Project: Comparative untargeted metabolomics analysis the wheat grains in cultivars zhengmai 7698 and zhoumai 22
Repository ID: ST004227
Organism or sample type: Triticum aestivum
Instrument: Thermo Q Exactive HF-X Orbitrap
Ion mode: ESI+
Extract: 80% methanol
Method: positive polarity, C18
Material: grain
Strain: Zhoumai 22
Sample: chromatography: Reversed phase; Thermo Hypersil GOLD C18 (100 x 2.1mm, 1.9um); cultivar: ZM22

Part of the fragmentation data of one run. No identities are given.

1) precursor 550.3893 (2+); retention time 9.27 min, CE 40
<4%: [410.7613 / 180.9572 / 271.6588 / 105.1106 / 125.0000 / 320.1988 / 351.2215 / 558.2866 / 198.9677 / 557.1345 / 163.0158 / 213.5486 / 146.9816 / 338.2095]
4-15%: [203.0082 / 411.2864 / 894.4059 / 262.0811 / 149.5488 / 601.1617 / 213.5133 / 996.5010 / 503.3340]
15-50%: [319.1945 / 337.2048 / 502.3293 / 893.4014 / 86.0970]
>50%: [104.1073]

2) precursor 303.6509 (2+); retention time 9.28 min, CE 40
15-50%: [221.6707 / 221.6498 / 215.9825 / 62.3825 / 300.9435 / 545.9025 / 300.9778 / 259.9261]
>50%: [216.0472 / 216.0097]

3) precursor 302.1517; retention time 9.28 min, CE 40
>50%: [215.7850]

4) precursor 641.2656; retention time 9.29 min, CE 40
<4%: [218.0973 / 142.9479 / 268.9798]
4-15%: [462.2074 / 124.9377]
15-50%: [641.2668]
>50%: [461.2038 / 286.9903]

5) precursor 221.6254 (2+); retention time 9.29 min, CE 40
<4%: [97.1016 / 110.1048 / 99.0808 / 204.1827 / 97.0651 / 85.0651 / 165.1642 / 137.0963]
4-15%: [93.0703 / 107.0858 / 69.0705 / 79.0548 / 137.1324 / 83.0860 / 147.1168 / 133.1014 / 55.0550 / 135.1168 / 119.0857 / 96.0892 / 105.0701 / 57.0707 / 215.8591 / 161.1323 / 151.1482 / 91.0547 / 82.0737]
15-50%: [67.0549 / 123.1169 / 58.0659 / 90.9771 / 203.1796 / 121.1012]
>50%: [95.0859 / 81.0704 / 109.1014]

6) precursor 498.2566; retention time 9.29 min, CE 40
<4%: [90.9771 / 185.0772 / 158.9644]
4-15%: [62.9825 / 438.2069 / 184.0736 / 185.9904 / 226.9514 / 142.9480]
15-50%: [167.9798 / 124.9377]
>50%: [437.2039 / 498.2565]

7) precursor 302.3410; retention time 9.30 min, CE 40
<4%: [302.1630]
>50%: [302.2454]

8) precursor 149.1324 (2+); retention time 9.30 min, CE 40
<4%: [86.7938 / 66.3647]
4-15%: [149.1322 / 102.9708 / 62.3636 / 58.3813 / 72.8574 / 83.3541 / 86.7999 / 157.4201]
15-50%: [218.0997]
>50%: [84.9603]

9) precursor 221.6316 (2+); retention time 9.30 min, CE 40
<4%: [97.1017 / 300.9554 / 165.1642 / 138.0908 / 97.0653 / 99.0808 / 204.1834 / 123.0803]
4-15%: [93.0703 / 107.0858 / 147.1169 / 79.0549 / 137.1326 / 69.0706 / 55.0550 / 133.1012 / 83.0861 / 135.1169 / 96.0893 / 82.0737 / 119.0857 / 105.0701 / 57.0706 / 161.1327 / 151.1481 / 110.1047 / 91.0547]
15-50%: [67.0549 / 123.1170 / 58.0659 / 90.9771 / 121.1014 / 203.1796]
>50%: [95.0859 / 81.0704 / 109.1015]

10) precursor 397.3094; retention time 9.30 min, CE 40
<4%: [175.1489 / 161.1327 / 69.0705 / 131.0855 / 91.0547 / 319.2154 / 110.0685 / 173.1334]
4-15%: [127.1120 / 365.2194 / 271.2059 / 81.0705 / 299.2376 / 123.0807 / 99.0808 / 133.1011 / 95.0862 / 214.2534 / 337.2231 / 121.1014 / 93.0703 / 147.1168 / 107.0858 / 159.1170 / 79.0548 / 379.2996 / 71.0499 / 105.0703 / 300.9576 / 119.0857 / 109.1015 / 145.1016 / 253.1960]
>50%: [397.3105 / 97.0652 / 109.0651]

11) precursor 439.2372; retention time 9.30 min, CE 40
<4%: [240.1272 / 238.1117 / 69.0706]
4-15%: [169.1159 / 160.1107 / 337.2049 / 300.2400 / 55.0550 / 56.9656 / 393.2315]
15-50%: [299.7388 / 319.1944]
>50%: [299.2369]

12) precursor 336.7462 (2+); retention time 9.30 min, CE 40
4-15%: [318.2099 / 91.0547 / 133.1013 / 119.0857 / 105.0703 / 135.1169 / 147.1171 / 245.2266 / 197.6210 / 168.6139 / 149.1327 / 97.0649 / 159.6087 / 161.1328]
15-50%: [131.0017 / 55.0550 / 149.0122 / 109.1015 / 197.1197 / 83.0861 / 57.0343 / 93.0704 / 205.6330 / 79.0549 / 123.1171 / 263.2370 / 107.0858 / 97.1016 / 121.1014 / 319.1921 / 56.9657]
>50%: [81.0705 / 95.0860 / 67.0549 / 69.0706 / 336.7477]

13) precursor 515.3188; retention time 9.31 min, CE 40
<4%: [104.1070 / 375.2596 / 300.9456]
>50%: [515.3188]

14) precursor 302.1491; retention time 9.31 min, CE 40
>50%: [214.3284]

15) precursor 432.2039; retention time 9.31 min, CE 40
<4%: [90.9771 / 71.0862 / 218.1001 / 152.9473 / 292.2501 / 95.0861 / 170.9582 / 291.7514]
4-15%: [313.2738 / 303.2499 / 195.0033 / 120.9663 / 415.2214 / 57.0708]
>50%: [302.2455]

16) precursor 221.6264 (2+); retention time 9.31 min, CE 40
<4%: [91.0547 / 110.1047 / 213.6465 / 137.0960 / 99.0808 / 300.9480 / 123.0804 / 124.1202]
4-15%: [93.0704 / 69.0705 / 137.1327 / 213.6202 / 107.0859 / 79.0548 / 147.1169 / 55.0550 / 133.1014 / 119.0858 / 135.1169 / 83.0861 / 96.0893 / 105.0703 / 57.0707 / 82.0736 / 151.1486 / 161.1326 / 97.1018]
15-50%: [67.0549 / 123.1170 / 90.9771 / 58.0659 / 121.1013 / 203.1797]
>50%: [95.0859 / 81.0704 / 109.1015]

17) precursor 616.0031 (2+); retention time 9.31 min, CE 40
4-15%: [319.1935 / 93.0705 / 109.1012 / 337.2037 / 121.1013 / 119.0857 / 135.1170 / 168.6146 / 105.0702 / 107.0858 / 91.0547 / 336.2228 / 476.3760 / 145.1015 / 147.1168 / 123.1169 / 197.1203 / 161.1321 / 149.1327 / 133.1006 / 597.4860 / 205.6334 / 159.6087 / 318.2115 / 263.2372 / 221.6516 / 173.1327 / 300.9555 / 221.6736 / 261.2209 / 159.1170]
15-50%: [337.2492 / 149.0122 / 131.0015 / 95.0861]
>50%: [336.7473]

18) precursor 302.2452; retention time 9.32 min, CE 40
<4%: [218.0878]
>50%: [302.2452]

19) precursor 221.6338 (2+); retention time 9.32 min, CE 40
<4%: [214.2170 / 165.1645 / 138.0912 / 97.0651 / 300.9547 / 204.1835]
4-15%: [93.0703 / 137.1327 / 69.0706 / 79.0547 / 107.0859 / 147.1166 / 55.0550 / 133.1011 / 214.2430 / 83.0861 / 135.1168 / 119.0857 / 96.0894 / 105.0702 / 110.1045 / 57.0705 / 161.1322 / 151.1484 / 82.0738 / 97.1018 / 91.0546]
15-50%: [67.0549 / 123.1169 / 90.9771 / 58.0659 / 203.1797 / 121.1013]
>50%: [95.0859 / 81.0704 / 109.1015]

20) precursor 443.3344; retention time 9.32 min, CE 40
<4%: [214.2214 / 97.0652 / 109.0652 / 266.1465 / 323.1865 / 261.1323 / 81.0703 / 341.1979 / 216.0666 / 216.0872]
>50%: [443.3344]

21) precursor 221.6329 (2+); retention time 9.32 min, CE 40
<4%: [161.1328 / 91.0548 / 97.1015 / 165.1645 / 85.0654 / 204.1827 / 99.0807 / 138.0915 / 300.9437 / 97.0652]
4-15%: [93.0704 / 69.0706 / 79.0549 / 137.1324 / 147.1168 / 107.0858 / 55.0550 / 133.1014 / 135.1171 / 83.0862 / 96.0893 / 119.0856 / 105.0704 / 82.0738 / 151.1485 / 57.0706 / 110.1049]
15-50%: [67.0549 / 123.1170 / 90.9772 / 58.0659 / 121.1013 / 203.1798]
>50%: [95.0860 / 81.0705 / 109.1015]

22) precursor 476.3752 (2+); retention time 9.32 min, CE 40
<4%: [81.0705 / 145.9977 / 416.2240 / 300.9649 / 319.1922 / 109.1014 / 164.0079 / 85.1018 / 205.6327 / 69.0706 / 197.1192]
4-15%: [195.0031 / 434.2362 / 337.2491 / 131.0015 / 353.2664 / 149.0120 / 71.0862 / 314.2772 / 176.9921 / 95.0860]
15-50%: [313.2736 / 415.2218 / 336.7474 / 120.9663]
>50%: [433.2324]

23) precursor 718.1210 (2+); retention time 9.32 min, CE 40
<4%: [318.2101 / 109.1016 / 121.1017 / 796.7770 / 180.1223 / 1274.0714 / 461.1993 / 238.4760 / 129.8133 / 124.9377 / 181.7877 / 151.2910]
4-15%: [439.2351 / 710.5215 / 575.5024 / 169.1158 / 336.2216 / 184.0736 / 175.6230 / 177.6192]
15-50%: [168.6142 / 577.5129 / 438.8655 / 159.6087 / 319.1949 / 299.7387 / 337.2047 / 300.9675 / 439.3661 / 393.2310]
>50%: [576.5070 / 299.2372]

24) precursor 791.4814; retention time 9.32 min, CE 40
<4%: [300.9603 / 461.2036 / 325.2107 / 437.2050]
4-15%: [124.9378 / 176.9922 / 216.9845 / 195.0030]
>50%: [198.9744 / 791.4799]

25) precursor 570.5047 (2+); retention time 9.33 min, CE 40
<4%: [321.2469 / 311.7600 / 222.1341 / 133.0858 / 86.0968 / 240.1447 / 309.7601]
4-15%: [439.8814 / 300.7549 / 184.0735 / 169.6308 / 309.2589 / 440.3832 / 151.6198 / 371.2280 / 167.6334 / 431.8788 / 178.6359 / 161.1259 / 302.2329 / 451.3886 / 89.0604 / 300.9741 / 307.2600 / 132.5941 / 95.0859 / 318.2277 / 81.0706]
15-50%: [300.2535 / 431.3777 / 160.6255 / 320.2434 / 291.7495 / 570.5080]
>50%: [430.8763 / 291.2483]

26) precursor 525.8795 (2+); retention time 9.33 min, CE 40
4-15%: [184.0733 / 280.2647 / 124.9376 / 218.1245 / 263.2374 / 711.4417 / 95.0861 / 393.1715 / 431.1870 / 493.2438 / 133.0857 / 86.0968 / 167.9803 / 81.0703 / 245.2259 / 467.2069 / 313.2036 / 386.7530 / 185.9907 / 464.2191 / 729.4571]
15-50%: [136.9312 / 492.2393 / 210.9684 / 104.1074 / 386.2516 / 172.9525 / 327.2004 / 228.9782 / 192.9574 / 728.4520 / 89.0603 / 450.1996]
>50%: [449.1976 / 154.9418 / 710.4435]

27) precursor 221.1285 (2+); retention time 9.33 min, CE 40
<4%: [97.1016 / 165.1643 / 97.0652 / 85.0653 / 123.0808 / 111.0810 / 137.0961 / 99.0809]
4-15%: [93.0704 / 69.0706 / 137.1327 / 107.0860 / 79.0548 / 133.1013 / 147.1170 / 55.0550 / 135.1169 / 83.0861 / 119.0860 / 91.0548 / 161.1325 / 151.1483 / 57.0707 / 105.0703]
15-50%: [67.0549 / 90.9771 / 123.1170 / 58.0659 / 203.1797 / 121.1014]
>50%: [95.0860 / 221.1288 / 81.0705 / 109.1015]

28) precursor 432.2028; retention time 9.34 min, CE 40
<4%: [120.9662 / 218.0949 / 57.0707 / 226.9522 / 292.2492 / 71.0861]
4-15%: [313.2733 / 303.2488 / 415.2217 / 195.0033 / 90.9771]
>50%: [302.2453]

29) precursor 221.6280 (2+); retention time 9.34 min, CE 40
<4%: [215.4766 / 165.1646 / 97.0654 / 204.1827 / 111.0807 / 137.0963 / 123.0806]
4-15%: [203.1796 / 93.0704 / 69.0706 / 137.1325 / 79.0549 / 107.0858 / 135.1169 / 147.1168 / 133.1013 / 83.0861 / 55.0550 / 96.0892 / 119.0858 / 151.1484 / 105.0703 / 82.0737 / 161.1328 / 57.0707 / 110.1048 / 91.0547 / 97.1015]
15-50%: [67.0549 / 123.1170 / 90.9772 / 58.0659 / 121.1014]
>50%: [95.0859 / 81.0704 / 109.1015]

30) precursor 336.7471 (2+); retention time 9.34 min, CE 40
4-15%: [319.1917 / 105.0704 / 119.0859 / 56.9656 / 133.1014 / 91.0547 / 218.0992 / 135.1170 / 147.1169 / 57.0707 / 137.1328 / 161.1329 / 245.2263 / 322.2418 / 174.0063]
15-50%: [55.0550 / 131.0017 / 336.7476 / 109.1016 / 197.1196 / 149.0122 / 83.0861 / 93.0704 / 57.0343 / 79.0548 / 318.2104 / 123.1169 / 107.0860 / 121.1015 / 97.1015 / 263.2375 / 205.6326]
>50%: [81.0705 / 95.0860 / 67.0549 / 69.0706]

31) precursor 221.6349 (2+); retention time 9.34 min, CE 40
<4%: [300.9453 / 161.1327 / 110.1049 / 82.0738 / 91.0548 / 137.0964 / 165.1647 / 68.0581 / 124.1204 / 99.0810 / 97.0652]
4-15%: [93.0704 / 69.0706 / 79.0548 / 137.1325 / 107.0858 / 147.1167 / 133.1015 / 135.1170 / 83.0861 / 55.0550 / 96.0893 / 119.0858 / 151.1484 / 57.0707 / 105.0702 / 97.1016]
15-50%: [67.0549 / 123.1171 / 58.0659 / 90.9772 / 121.1014 / 203.1798]
>50%: [95.0860 / 81.0704 / 109.1015]

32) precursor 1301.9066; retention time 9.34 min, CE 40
<4%: [806.5634 / 300.9548 / 146.9817 / 783.5665]
4-15%: [104.1074 / 1301.9036 / 98.9843]
15-50%: [782.5678 / 125.0000 / 520.3395]
>50%: [184.0734]

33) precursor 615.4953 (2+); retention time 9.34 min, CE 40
<4%: [135.1165 / 131.0014 / 131.0855 / 524.1763 / 161.1326 / 145.1011 / 159.1171 / 147.1169 / 250.9613 / 123.1171 / 319.1940 / 91.0547 / 336.2205 / 149.1326 / 261.2216 / 337.2461 / 523.4498 / 495.1753 / 158.9135 / 97.1014 / 232.9508]
4-15%: [95.0859 / 93.0705 / 119.0858 / 107.0858 / 109.1013 / 597.4899 / 121.1011 / 133.1012 / 105.0703 / 569.2188 / 176.9243 / 149.0125]
15-50%: [336.7474 / 523.1743]
>50%: [615.4958]

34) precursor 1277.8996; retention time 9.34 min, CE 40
<4%: [300.9582 / 98.9847 / 104.1075]
4-15%: [496.3409 / 1277.9000]
15-50%: [782.5688 / 125.0000]
>50%: [184.0735]

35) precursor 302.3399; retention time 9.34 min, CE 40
>50%: [214.1058]

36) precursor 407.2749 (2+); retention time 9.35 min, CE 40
4-15%: [336.2206 / 120.5193 / 104.1074 / 112.9912 / 56.9655 / 314.2087 / 213.3995 / 318.2100 / 251.1426 / 241.1032 / 213.4254 / 258.6422 / 575.4545 / 131.0017 / 478.3294 / 180.9577 / 166.5430 / 136.9312 / 57.0708]
15-50%: [86.0970 / 157.5376 / 125.0000 / 148.5322 / 295.1945 / 574.4503 / 138.5297 / 268.1487 / 276.6524 / 331.2153 / 181.0260]
>50%: [240.0996 / 267.6472 / 313.2050 / 407.2758 / 184.0735 / 129.5245]

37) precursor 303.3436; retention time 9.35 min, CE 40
15-50%: [62.6530 / 300.9938 / 62.6564]
>50%: [300.9525]

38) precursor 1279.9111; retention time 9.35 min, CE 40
<4%: [98.9844 / 783.5731 / 804.5530 / 520.3395 / 300.9595]
4-15%: [784.5825 / 1279.9197 / 496.3390 / 104.1073 / 185.0769 / 760.5844]
15-50%: [125.0000]
>50%: [184.0734]

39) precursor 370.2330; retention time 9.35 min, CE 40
<4%: [300.9361 / 73.0472]
4-15%: [303.2491 / 300.9774]
>50%: [302.2455 / 90.9771]

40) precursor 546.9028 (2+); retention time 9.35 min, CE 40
<4%: [213.5626 / 399.1609 / 207.9976 / 285.1730]
4-15%: [228.9783 / 172.9524 / 157.5375 / 129.5245 / 86.0969 / 192.9577 / 487.2101 / 574.4517 / 125.0000 / 336.2207 / 295.1945 / 148.5320 / 331.2157 / 213.5276 / 268.2634 / 181.0261 / 138.5293 / 104.1076 / 318.2113]
15-50%: [455.1873 / 240.0997 / 136.9312 / 319.1942 / 154.9417 / 313.2049 / 184.0736 / 407.7769 / 210.9681 / 337.2044 / 267.6471]
>50%: [473.1975 / 407.2749]
